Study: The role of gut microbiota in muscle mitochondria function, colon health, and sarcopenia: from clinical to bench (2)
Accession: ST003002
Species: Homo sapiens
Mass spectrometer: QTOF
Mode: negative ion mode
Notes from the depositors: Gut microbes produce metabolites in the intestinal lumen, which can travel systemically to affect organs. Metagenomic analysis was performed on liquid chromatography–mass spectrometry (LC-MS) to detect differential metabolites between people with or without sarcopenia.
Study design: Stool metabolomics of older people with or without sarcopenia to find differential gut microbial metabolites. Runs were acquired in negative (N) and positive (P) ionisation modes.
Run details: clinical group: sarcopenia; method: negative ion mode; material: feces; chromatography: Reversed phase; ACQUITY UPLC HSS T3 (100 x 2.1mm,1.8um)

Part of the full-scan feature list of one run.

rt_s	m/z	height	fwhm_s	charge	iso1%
267	275.177	1.5e3	8	-	-
267	387.168	6.7e3	5	1	19
267	257.166	3.6e3	5	1	17
267	367.212	1.9e3	3	1	34
267	430.207	1.6e3	3	-	-
268	351.192	1.2e4	9	1	20
268	289.192	1.7e3	5	-	-
268	481.243	2.1e3	3	1	23
268	444.129	2.0e3	6	1	27
269	235.139	3.8e3	3	1	14
269	121.029	1.6e3	4	-	-
270	493.243	4.4e3	3	1	26
270	609.327	3.2e3	4	1	32
270	144.045	5.8e3	3	1	12
271	312.145	8.3e3	6	1	14
271	532.266	1.7e3	3	-	-
271	337.176	1.2e4	3	1	14
271	261.161	1.2e4	3	1	12
271	305.150	6.7e3	3	1	16
271	373.153	3.3e3	3	-	-
271	136.077	2.3e3	3	-	-
271	212.129	1.7e3	6	-	-
272	467.264	2.7e3	3	1	27
272	243.124	2.1e3	3	-	-
275	350.180	5.6e3	6	-	-
275	347.160	2.2e3	5	1	22
276	321.181	6.5e3	5	1	18
276	357.158	3.0e3	5	1	20
276	384.177	2.5e3	6	1	23
276	329.102	2.1e3	3	-	-
276	91.056	1.6e5	3	1	4
276	135.046	4.4e3	3	1	8
276	457.233	3.5e3	3	1	23
276	293.079	2.7e3	3	1	16
276	380.146	1.8e3	3	1	26
277	317.150	1.6e4	3	1	14
277	159.102	4.1e3	21	1	14
277	220.023	1.6e3	3	-	-
278	245.139	2.0e3	4	-	-
278	349.177	4.6e4	6	-	-
278	412.172	7.9e3	7	1	18
278	345.228	2.3e3	3	-	-
279	386.160	1.6e3	4	-	-
279	373.129	1.7e3	3	1	25
279	367.186	1.6e3	3	-	-
280	130.066	2.7e3	3	-	-
280	503.240	2.3e3	3	1	24
280	527.284	1.6e3	2	-	-
280	530.259	1.1e4	3	1	22
280	389.124	2.4e3	3	1	17
282	591.318	1.3e4	5	1	30
282	593.335	4.7e5	6	1	35
282	656.330	1.4e5	4	1	27
282	691.301	1.0e4	6	1	29
282	629.309	6.3e3	6	1	32
282	549.343	4.4e3	5	1	35
282	654.312	2.5e3	5	1	42
282	382.067	2.0e3	3	1	23
283	283.118	1.6e3	5	-	-
284	243.124	3.6e3	3	1	16
284	380.146	2.9e3	3	1	21
285	317.150	4.2e3	3	1	20
285	572.306	6.3e3	3	1	23
286	623.344	4.4e4	4	1	29
286	686.339	8.8e3	5	1	30
287	387.183	3.9e3	6	1	24
288	382.162	6.0e4	2	1	12
288	913.506	1.2e4	3	1	49
288	319.166	2.0e5	3	1	12
288	61.989	1.6e4	4	-	-
288	355.142	5.4e3	3	1	19
288	417.133	2.6e3	3	1	19
289	259.182	1.6e3	4	-	-
290	317.196	3.0e3	3	1	17
291	219.845	2.0e3	8	-	-
292	387.108	2.6e3	6	1	27
292	257.819	1.7e3	7	-	-
293	376.103	3.6e4	3	1	14
293	313.108	1.7e4	3	1	15
293	255.822	1.5e3	7	-	-
293	257.166	7.1e3	6	1	15
293	349.084	6.9e3	3	1	16
293	289.192	6.1e3	3	1	17
293	333.181	3.9e3	6	1	20
293	358.092	1.7e3	3	-	-
294	428.203	6.0e3	3	1	21
294	401.184	4.7e3	3	1	15
294	463.269	3.0e3	3	1	22
294	160.842	2.7e3	8	-	-
294	526.264	2.6e3	2	1	26
295	297.134	1.2e4	3	1	12
295	349.176	1.0e4	3	1	15
295	412.172	1.9e3	4	1	27
295	364.140	1.6e3	3	1	21
295	301.144	2.0e3	3	1	22
295	502.254	2.0e3	3	-	-
297	514.894	2.8e3	4	1	18
297	512.898	2.5e3	4	-	-
297	1073.603	2.2e3	3	1	55
297	147.002	1.6e3	4	-	-
297	352.058	5.8e5	4	1	13
297	479.265	6.3e4	3	1	19
297	415.052	2.2e4	4	1	12
297	542.260	1.8e4	3	1	22
297	215.009	1.2e4	4	1	8
297	515.241	8.3e3	3	1	20
297	214.001	4.0e3	4	-	-
297	959.534	3.5e3	2	1	45
297	577.232	3.1e3	3	1	24
297	466.049	2.6e3	5	1	23
297	450.024	2.3e3	4	1	23
298	320.085	4.3e4	2	1	10
298	465.284	4.3e3	3	1	26
298	528.279	2.4e3	3	1	28
298	961.550	7.6e3	2	1	45
298	385.168	5.6e3	4	1	20
298	305.061	1.7e3	3	-	-
299	1075.618	2.7e3	3	1	61
299	481.281	1.5e5	3	1	19
299	544.276	6.4e4	3	1	17
299	517.256	3.1e4	3	1	18
299	963.566	2.5e4	2	1	43
299	579.247	9.2e3	3	1	22
300	538.227	1.7e3	3	1	55
301	227.035	2.1e3	3	-	-
301	467.301	8.6e3	3	1	25
301	412.139	5.7e3	2	1	17
301	530.296	5.5e3	3	1	26
301	503.276	2.7e3	2	1	22
301	162.839	2.3e3	5	-	-
301	475.135	2.0e3	2	1	24
301	219.845	2.0e3	3	-	-
302	201.113	2.2e4	3	1	9
302	653.353	1.9e3	2	-	-
302	183.102	1.6e3	3	-	-
304	479.266	5.2e5	3	1	25
304	542.261	3.8e5	4	1	25
304	959.537	3.1e5	2	1	53
304	515.241	9.0e4	3	1	18
304	577.232	2.4e4	3	1	18
304	981.516	4.0e3	3	1	52
304	593.256	3.6e3	4	1	29
304	579.189	2.4e3	3	-	-
304	193.087	2.7e4	3	1	8
304	564.240	2.1e3	4	-	-
305	501.246	1.7e3	5	1	34
305	640.105	3.6e3	5	1	28
306	273.170	1.7e3	4	-	-
307	469.280	2.6e3	3	1	28
307	653.353	1.6e3	4	1	38
308	376.103	1.6e3	5	-	-
308	329.103	2.4e3	3	1	19
309	305.081	1.8e4	3	1	8
310	528.281	1.0e5	3	1	19
310	465.286	9.1e4	3	1	19
310	501.262	1.9e4	3	1	19
310	628.123	4.3e3	3	1	21
310	626.126	3.8e3	3	1	29
310	931.575	3.2e3	2	1	56
310	563.252	3.0e3	3	1	25
310	579.277	2.4e3	3	1	27
310	590.149	1.8e3	3	1	30
311	160.842	4.5e3	137	-	-
312	213.092	2.8e3	3	-	-
312	393.194	5.1e3	10	1	19
314	171.103	1.8e3	33	-	-
315	570.290	1.6e3	4	1	33
317	261.015	2.3e3	3	-	-
318	188.071	3.0e3	3	1	13
318	373.186	1.6e3	4	-	-
319	115.077	1.5e5	3	1	4
319	289.192	2.2e3	3	1	21
321	149.061	2.6e5	3	1	5
321	234.038	1.6e3	3	-	-
321	479.264	4.2e3	4	1	27
321	231.064	2.0e3	3	-	-
324	173.118	5.6e3	23	-	-
324	343.212	2.6e3	3	1	17
326	219.845	4.8e3	43	-	-
326	221.843	2.8e3	43	-	-
328	251.128	5.1e3	3	1	14
329	296.114	1.8e3	3	-	-
330	345.227	2.1e3	3	-	-
330	373.092	2.0e3	3	1	19
331	387.201	2.8e3	4	1	22
332	405.263	2.5e3	3	1	24
336	371.189	6.0e3	4	-	-
337	215.129	8.6e3	3	1	12
339	345.228	3.2e3	3	1	18
340	403.269	3.3e3	6	1	20
341	257.819	3.5e3	40	-	-
341	255.822	3.4e3	40	-	-
345	204.100	2.2e4	3	1	11
345	227.129	2.1e3	5	-	-
346	366.072	2.6e3	3	1	19
347	371.189	1.3e4	4	1	15
347	641.353	2.9e3	4	1	37
348	242.176	4.3e3	3	1	17
348	209.949	1.6e3	34	1	15
351	297.113	1.2e5	3	1	13
351	360.109	9.5e4	4	1	12
351	333.090	4.6e4	3	1	14
351	61.989	1.1e4	5	-	-
351	411.105	7.2e3	4	1	16
351	457.954	5.2e3	3	1	21
351	461.948	1.6e3	3	-	-
351	407.279	2.6e3	3	1	27
351	421.977	2.2e3	4	1	21
352	301.071	3.0e3	3	1	17
353	162.839	4.0e3	139	-	-
355	221.843	2.9e3	70	-	-
356	219.845	4.9e3	68	-	-
357	609.327	2.8e3	5	1	34
358	197.808	7.3e3	183	-	-
359	426.066	1.8e3	3	1	21
359	301.202	2.7e4	3	1	12
361	199.805	3.7e3	183	-	-
363	331.248	1.6e3	6	1	21
363	229.145	1.2e5	3	1	7
363	211.134	3.9e3	3	1	17
363	251.126	2.7e3	3	1	13
363	354.009	2.2e3	3	1	15
363	330.086	1.7e3	3	-	-
365	185.118	1.8e3	46	-	-
365	187.134	5.6e3	32	1	13
366	129.092	1.6e3	3	-	-
366	465.249	2.9e4	3	1	19
366	421.259	4.1e3	3	1	29
366	528.243	3.5e3	3	1	28
369	211.040	4.6e4	3	1	9
370	161.036	6.5e3	3	1	8
371	229.144	5.1e3	3	1	12
371	331.248	2.6e3	11	1	20
373	129.092	1.2e5	3	1	4
373	211.095	1.7e3	3	-	-
374	255.822	3.8e3	80	-	-
376	299.185	5.9e3	3	1	15
376	463.232	2.0e3	3	1	30
378	183.103	2.3e3	4	-	-
382	195.811	6.6e3	186	-	-
386	257.819	3.8e3	81	-	-
387	375.184	1.7e3	5	1	23
392	143.108	1.9e3	36	-	-
399	451.269	2.6e3	3	1	27
401	239.060	5.5e3	3	1	17
401	223.028	4.5e3	3	-	-
403	201.149	6.6e3	31	1	13
406	199.134	1.9e3	51	-	-
411	227.129	2.8e3	3	-	-
412	225.926	1.7e3	95	-	-
415	219.978	2.5e3	165	-	-
416	471.241	1.6e3	5	1	30
416	391.284	1.5e3	4	1	30
419	143.108	2.4e4	3	1	7
421	405.262	1.8e3	3	1	24
422	257.175	1.1e4	3	1	12
423	389.268	2.5e3	6	1	24
424	451.305	2.2e3	3	1	37
427	157.123	1.9e3	35	-	-
428	371.189	1.7e3	4	1	20
430	293.175	1.7e3	4	-	-
432	391.284	6.5e3	3	1	19
433	389.269	1.9e4	3	1	17
437	359.189	2.5e4	5	1	14
437	215.165	6.6e3	23	1	11
439	209.949	4.1e3	14	-	-
439	79.958	3.3e3	226	-	-
440	217.003	3.5e3	174	-	-
443	213.149	1.6e3	60	-	-
447	391.285	3.2e4	3	1	16
447	427.261	6.4e3	3	1	22
452	391.285	3.9e4	3	1	18
452	427.261	9.9e3	3	1	19
452	424.246	3.6e3	3	-	-
453	783.575	2.1e3	2	1	51
454	61.989	8.5e3	5	-	-
454	437.240	8.9e3	3	1	19
454	374.244	3.0e3	3	1	21
454	410.220	2.3e3	3	1	27
458	424.246	8.3e3	3	-	-
458	449.290	3.7e3	4	1	27
459	389.269	7.4e4	3	1	16
459	779.544	1.5e4	3	1	42
459	425.246	5.4e3	3	1	24
459	474.246	1.6e3	4	1	25
460	501.320	1.9e3	3	1	34
461	157.123	3.9e3	3	1	9
463	343.248	3.7e4	3	1	14
463	319.204	1.4e4	3	1	16
463	59.015	7.2e3	3	-	-
464	473.217	3.2e3	3	1	27
464	391.284	1.9e3	4	-	-
465	436.336	2.1e3	4	-	-
467	387.253	7.2e3	3	1	21
468	438.261	8.2e3	3	1	18
470	408.250	2.2e3	3	1	23
470	313.238	1.9e3	4	1	20
471	209.949	4.2e3	26	-	-
472	171.139	2.6e3	28	-	-
475	229.181	4.2e3	38	1	14
479	438.262	3.6e4	4	1	14
481	450.261	1.9e3	5	1	26
484	481.352	2.5e3	3	1	34
487	413.289	1.9e3	5	1	22
487	389.245	1.8e3	5	1	27
488	315.253	2.8e3	3	1	18
488	416.264	2.4e3	5	1	21
488	523.238	1.9e3	5	1	26
489	438.262	1.5e5	4	1	14
489	877.530	1.2e4	3	1	36
489	538.186	4.9e3	4	1	26
489	241.217	3.4e3	4	1	17
493	243.899	4.3e3	34	-	-
493	209.949	3.7e3	4	1	13
495	490.264	3.1e3	3	1	23
497	476.263	3.6e3	4	1	23
497	449.243	1.6e3	3	1	26
497	391.285	1.0e5	4	1	17
497	783.577	9.0e4	3	1	41
497	427.262	7.4e4	3	1	15
497	61.989	1.1e4	6	-	-
497	805.557	1.6e3	3	1	52
498	491.209	1.3e4	2	1	29
498	454.280	1.3e4	3	1	21
498	434.267	3.9e4	3	1	15
498	422.266	3.3e3	3	1	27
499	534.191	1.6e3	4	1	40
500	871.608	2.3e3	3	1	65
500	452.264	1.8e3	4	1	30
500	389.268	4.7e3	4	1	27
500	425.245	2.4e3	3	1	29
501	436.337	1.5e5	3	1	40
501	499.332	7.4e4	3	1	38
501	536.261	2.5e4	3	1	46
501	873.679	1.9e4	2	-	-
501	874.684	1.8e4	3	1	37
501	472.312	3.1e3	4	1	48
501	550.328	2.7e3	3	1	44
502	521.313	2.3e3	4	1	43
502	315.253	1.7e3	4	-	-
508	185.154	2.1e3	14	1	17
508	422.267	8.7e3	3	1	19
509	385.259	3.8e3	3	1	22
509	59.015	2.1e3	4	-	-
509	361.214	1.7e3	3	-	-
510	243.196	2.7e3	18	-	-
510	118.919	3.4e3	118	-	-
512	209.948	2.4e3	15	1	15
512	414.249	1.7e3	3	1	23
514	452.277	7.4e3	4	1	20
515	243.899	3.4e3	17	-	-
516	460.282	1.6e3	3	1	23
519	514.337	1.5e3	3	1	26
521	452.278	1.2e5	4	1	14
521	905.561	1.4e4	3	1	38
521	552.202	6.9e3	4	1	27
521	255.232	2.8e3	4	1	17
521	537.254	1.8e3	5	1	22
526	448.282	4.9e3	4	1	21
526	385.259	2.0e4	3	1	16
526	59.015	7.6e3	3	-	-
526	361.214	7.6e3	3	1	15
528	257.212	1.7e3	24	1	16
528	209.949	1.6e3	16	-	-
529	239.066	1.9e3	4	-	-
532	345.264	6.7e4	3	1	13
532	321.220	2.2e4	3	1	14
532	59.015	1.2e4	4	-	-
533	295.227	2.6e3	3	1	16
534	199.170	1.6e3	41	-	-
538	185.154	1.6e3	4	-	-
539	478.292	5.6e3	4	1	22
542	436.282	1.2e4	4	1	17
544	466.293	2.9e3	5	1	29
544	455.300	1.7e3	3	1	31
548	375.290	1.1e4	3	1	20
554	297.243	5.8e3	7	1	17
554	466.293	2.2e3	4	1	24
556	375.290	3.7e4	4	1	18
556	136.891	1.4e4	5	-	-
556	751.586	1.3e4	3	1	40
556	411.266	3.4e3	3	1	25
556	475.214	2.3e3	2	-	-
557	134.895	4.9e4	5	-	-
558	462.298	1.8e4	3	1	19
558	562.222	1.7e3	4	1	38
565	371.279	5.3e3	3	1	24
565	347.235	2.5e3	3	1	24
567	351.253	3.3e3	4	1	21
570	295.227	1.6e3	12	-	-
574	199.170	1.4e4	3	1	11
575	205.160	2.0e3	3	-	-
577	387.274	2.7e3	3	-	-
577	59.015	2.4e3	4	-	-
579	347.279	1.8e3	4	-	-
582	299.258	3.5e3	3	1	18
584	460.267	2.1e3	5	1	27
585	475.215	1.0e5	3	1	27
585	116.929	7.1e4	124	-	-
585	751.587	5.8e4	3	1	42
